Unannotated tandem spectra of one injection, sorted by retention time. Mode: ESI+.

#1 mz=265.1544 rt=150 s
[
120.0809;100
265.1544;18
103.0393;15
219.1490;6
103.0757;5
118.0865;3
]

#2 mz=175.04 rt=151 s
[
146.0412;100
175.0439;70
155.0464;27
133.0334;16
126.0439;7
87.0445;4
]

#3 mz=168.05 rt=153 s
[
139.0515;100
126.0439;37
146.0411;19
148.0569;16
139.9821;11
116.9663;11
117.0385;8
150.0180;6
155.0468;5
113.0359;5
124.0395;5
104.0310;4
144.9610;4
150.0628;3
]

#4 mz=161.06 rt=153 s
[
161.0638;100
137.9868;74
139.0515;62
120.0808;31
126.0437;21
114.9713;16
78.9501;10
148.0561;10
104.0305;3
116.0704;3
101.1155;3
105.0697;2
]

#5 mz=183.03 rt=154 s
[
154.0272;100
145.0219;63
113.9639;43
140.0298;37
131.0246;17
141.9585;14
131.9742;14
125.0247;12
159.9691;11
183.0300;10
132.0144;4
116.9634;3
103.0393;3
]

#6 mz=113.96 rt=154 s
[
90.9481;100
113.9639;45
79.0549;22
91.0578;21
96.0814;17
108.9586;15
91.0016;12
97.0651;4
86.0603;4
]

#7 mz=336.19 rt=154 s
[
219.1490;100
247.1438;66
120.0809;56
237.1227;7
189.1230;6
336.1922;6
318.1091;4
278.1181;4
]

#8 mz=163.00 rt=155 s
[
139.9821;100
116.9664;26
80.9456;11
87.0446;8
146.0236;4
98.9559;3
]

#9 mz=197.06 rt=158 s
[
168.0542;100
197.0568;64
146.0411;22
159.0490;10
139.0515;7
155.0464;6
126.0439;4
]

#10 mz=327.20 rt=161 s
[
89.0602;100
133.0859;95
327.2009;52
177.1120;27
239.1486;5
283.1747;5
221.1381;5
]

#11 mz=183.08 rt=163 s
[
183.0777;100
161.0645;38
113.9639;10
139.0515;9
131.9742;4
141.9586;4
159.9689;3
126.0438;2
120.0807;1
]

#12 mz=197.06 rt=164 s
[
168.0542;100
197.0568;59
146.0411;23
159.0490;11
139.0515;6
155.0463;4
133.0335;3
]

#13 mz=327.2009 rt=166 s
[
89.0602;100
133.0860;98
327.2010;52
177.1121;28
239.1486;5
283.1750;4
221.1377;4
]

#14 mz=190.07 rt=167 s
[
161.0646;100
190.0673;89
139.0515;33
168.0543;11
126.0439;9
152.0593;8
146.0410;4
148.0566;3
]

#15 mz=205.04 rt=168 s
[
154.0273;100
145.0220;89
167.0350;48
140.0299;32
131.0247;19
176.0404;17
161.0709;8
125.0248;7
103.0393;7
205.0428;5
188.0709;5
]

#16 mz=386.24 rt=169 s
[
341.1802;100
386.2391;59
103.0371;28
133.0835;23
235.1175;12
89.0581;11
147.0627;9
177.1121;7
323.1697;7
191.0911;7
207.1226;6
279.1433;6
103.0448;6
295.1753;5
175.0940;5
355.1590;5
131.0679;5
87.0425;5
313.1848;4
89.0643;3
309.1534;3
]

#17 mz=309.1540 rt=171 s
[
103.0393;100
103.0757;26
147.0651;23
87.0446;20
191.0913;11
133.0860;8
89.0602;7
279.1435;5
131.0703;5
163.0963;5
147.1015;5
99.0445;4
121.0861;4
86.0970;4
119.0703;3
207.1224;3
]

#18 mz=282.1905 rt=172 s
[
282.1908;100
89.0602;58
177.1120;34
133.0859;34
265.1643;10
]

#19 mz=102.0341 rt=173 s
[
79.0185;100
88.0236;50
97.0080;5
84.0449;4
]

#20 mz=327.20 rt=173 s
[
89.0602;100
133.0859;98
327.2008;55
177.1120;30
239.1487;6
283.1743;5
221.1379;5
]

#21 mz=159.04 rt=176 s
[
131.0492;100
159.0439;74
103.0545;40
128.9509;9
135.9453;5
146.9612;5
153.9556;4
]

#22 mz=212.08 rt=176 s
[
183.0777;100
212.0813;99
161.0645;54
139.0514;21
174.0724;16
190.0672;9
152.0592;9
168.0544;5
146.0409;4
126.0436;3
159.0494;3
]

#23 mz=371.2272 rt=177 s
[
89.0602;100
133.0859;93
371.2271;39
177.1120;31
327.2010;6
221.1382;5
283.1749;5
87.0445;4
]

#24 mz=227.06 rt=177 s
[
154.0273;100
145.0220;73
189.0482;66
167.0351;51
140.0298;27
176.0405;14
131.0246;13
103.0393;11
204.0535;7
125.0248;5
86.0969;4
198.0536;4
109.0651;4
209.1531;4
191.1433;3
147.0377;3
]

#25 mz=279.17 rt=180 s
[
120.0809;100
103.0393;21
279.1700;21
233.1646;9
86.0969;6
132.1020;5
]

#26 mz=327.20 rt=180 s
[
133.0860;100
89.0602;100
327.2013;54
177.1121;27
239.1493;6
283.1744;5
221.1385;4
]

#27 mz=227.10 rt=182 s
[
227.1038;100
205.0908;18
154.0273;6
145.0220;5
189.0482;5
183.0777;4
167.0352;3
161.0646;3
140.0300;2
86.0970;1
176.0403;1
131.0246;1
207.0539;1
139.0515;1
103.0394;1
89.0602;1
174.0721;1
109.0650;1
199.0863;1
]

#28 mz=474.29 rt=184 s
[
474.2911;100
429.2327;84
103.0377;51
133.0840;42
89.0587;28
177.1120;19
235.1177;12
147.0651;10
191.0911;10
87.0431;8
383.2267;7
175.0965;7
131.0685;7
207.1226;5
221.1382;5
411.2222;5
279.1433;4
323.1699;4
341.1804;3
247.1094;3
163.0962;3
]

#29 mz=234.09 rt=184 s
[
234.0934;100
205.0908;59
183.0777;48
161.0646;30
174.0724;12
139.0515;10
196.0856;9
212.0803;9
152.0593;8
181.0620;7
203.0753;6
168.0542;5
159.0488;5
146.0409;4
190.0670;2
]

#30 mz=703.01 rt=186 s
[
81.0340;100
103.0394;95
83.0497;51
79.0548;43
131.0848;37
229.1217;29
261.1430;29
105.0708;28
95.0500;27
403.2470;27
231.0963;26
230.9492;26
544.7195;25
95.0860;24
533.3026;23
91.0547;21
]

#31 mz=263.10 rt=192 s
[
263.0961;100
225.0881;47
203.0751;44
212.0803;36
234.0934;35
181.0620;35
168.0542;19
240.0933;17
183.0777;14
159.0489;14
146.0411;11
190.0672;10
103.0393;7
161.0647;7
205.0906;5
139.0517;3
174.0724;2
116.0706;2
152.0591;2
]

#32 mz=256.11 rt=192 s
[
256.1064;100
205.0908;39
227.1039;26
183.0778;21
161.0646;15
203.0752;11
181.0620;9
174.0724;8
196.0856;8
234.0932;7
225.0880;7
139.0515;6
168.0541;5
218.0989;5
146.0412;5
152.0592;5
159.0488;4
212.0804;4
103.0394;2
228.1816;2
89.0601;1
148.0567;1
]

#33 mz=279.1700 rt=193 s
[
120.0809;100
86.0969;24
279.1699;20
103.0393;7
233.1646;4
166.0862;4
132.1019;4
]

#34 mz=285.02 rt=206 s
[
156.0112;100
285.0205;39
108.0447;13
92.0499;7
]

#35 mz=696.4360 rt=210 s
[
89.0602;100
133.0860;93
679.4105;41
696.4368;34
177.1120;32
87.0446;17
131.0703;8
221.1381;7
175.0965;5
309.1905;3
353.2174;3
]

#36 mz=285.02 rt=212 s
[
156.0113;100
285.0204;40
108.0447;11
92.0499;7
]

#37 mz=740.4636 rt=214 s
[
89.0602;100
133.0860;89
723.4369;34
740.4630;33
177.1121;31
87.0446;18
131.0704;8
175.0964;7
221.1381;6
117.0912;3
]

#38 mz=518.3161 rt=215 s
[
87.0446;100
89.0602;25
133.0860;24
501.2901;24
518.3182;16
177.1121;9
103.0393;8
219.1226;8
131.0704;6
]

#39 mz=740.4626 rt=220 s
[
89.0602;100
133.0860;91
740.4633;31
177.1120;30
723.4376;29
87.0446;22
131.0704;9
81.0340;9
175.0965;8
83.0497;6
221.1383;6
79.0549;5
131.0856;4
95.0497;4
103.0394;3
283.1742;3
105.0705;3
117.0909;3
]

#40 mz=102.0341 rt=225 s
[
79.0185;100
88.0237;53
84.0449;4
]

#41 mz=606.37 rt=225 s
[
87.0446;100
133.0859;31
89.0602;30
606.3699;27
589.3423;23
103.0393;13
177.1121;11
219.1223;10
131.0703;7
]

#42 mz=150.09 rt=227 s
[
107.0859;100
150.0914;49
133.0649;17
]

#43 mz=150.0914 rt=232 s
[
107.0859;100
150.0913;49
133.0648;16
84.0813;5
]

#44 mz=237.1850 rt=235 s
[
237.1846;100
95.0860;85
109.1015;50
121.1014;29
81.0704;25
123.1170;22
177.1636;18
219.1741;17
137.1326;14
139.1117;14
157.1224;10
181.1225;9
107.0860;9
97.1015;9
163.1116;8
135.1167;6
111.1168;6
201.1632;5
167.1069;4
177.1271;4
191.1792;4
83.0859;3
]

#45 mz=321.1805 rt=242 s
[
168.1018;100
303.1698;84
275.1750;62
321.1803;56
178.0861;53
150.0912;50
196.0967;35
126.0914;28
293.1855;23
108.0810;21
215.1276;6
233.1648;6
136.0755;5
261.1598;5
83.0860;5
285.1599;4
]

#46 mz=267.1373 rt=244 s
[
107.0494;100
267.1375;77
133.0647;32
147.0803;22
159.0803;20
173.0960;9
121.0649;9
135.0804;4
]

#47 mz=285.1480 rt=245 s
[
107.0494;100
133.0648;33
267.1376;27
147.0803;22
159.0803;21
121.0649;10
173.0960;8
135.0804;7
]

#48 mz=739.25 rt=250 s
[
81.0341;100
83.0497;71
95.0496;57
79.0548;56
103.0394;46
89.0601;44
131.0858;40
133.0856;39
91.0545;35
105.0699;34
93.0702;32
81.0705;31
97.0650;30
149.0960;27
133.1008;26
117.0700;25
107.0495;24
125.0598;23
119.0856;23
123.0807;22
107.0857;22
95.0860;20
]

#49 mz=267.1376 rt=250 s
[
107.0494;100
267.1375;77
133.0648;34
147.0803;20
159.0804;19
173.0962;9
121.0649;9
135.0803;5
]

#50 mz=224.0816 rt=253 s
[
207.0551;100
224.0816;73
179.0601;5
]

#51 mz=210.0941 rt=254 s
[
75.0269;100
162.0913;61
91.0546;17
92.0533;12
210.0947;9
]

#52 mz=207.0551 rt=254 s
[
207.0552;100
179.0603;83
197.0708;12
]

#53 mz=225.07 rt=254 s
[
208.0585;100
207.0553;6
180.0635;5
]

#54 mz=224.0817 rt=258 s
[
207.0552;100
224.0816;78
179.0603;6
]

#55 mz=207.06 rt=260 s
[
179.0603;100
197.0710;16
]

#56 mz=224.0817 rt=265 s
[
207.0552;100
224.0816;82
179.0600;6
]

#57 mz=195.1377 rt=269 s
[
195.1376;100
121.1013;77
137.0960;73
177.1272;58
149.1324;33
135.1168;31
119.0856;22
107.0858;21
93.0702;20
159.1169;13
111.0805;13
89.0600;12
177.0543;12
95.0857;9
177.1631;8
109.1012;8
81.0704;8
153.1271;8
84.0814;8
85.0653;8
79.0547;5
153.0545;4
]

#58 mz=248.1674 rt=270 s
[
231.1411;100
153.1273;46
135.1168;24
171.1378;13
248.1677;4
97.0651;4
95.0859;3
]

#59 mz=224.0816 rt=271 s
[
224.0816;100
207.0551;95
179.0601;6
]

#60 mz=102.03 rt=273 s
[
79.0185;100
88.0237;63
97.0287;5
]

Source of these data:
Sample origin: Homo sapiens
Mass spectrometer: Q Exactive
Method: Q Exactive
Material: feces
Dataset: AMG SeedGrant
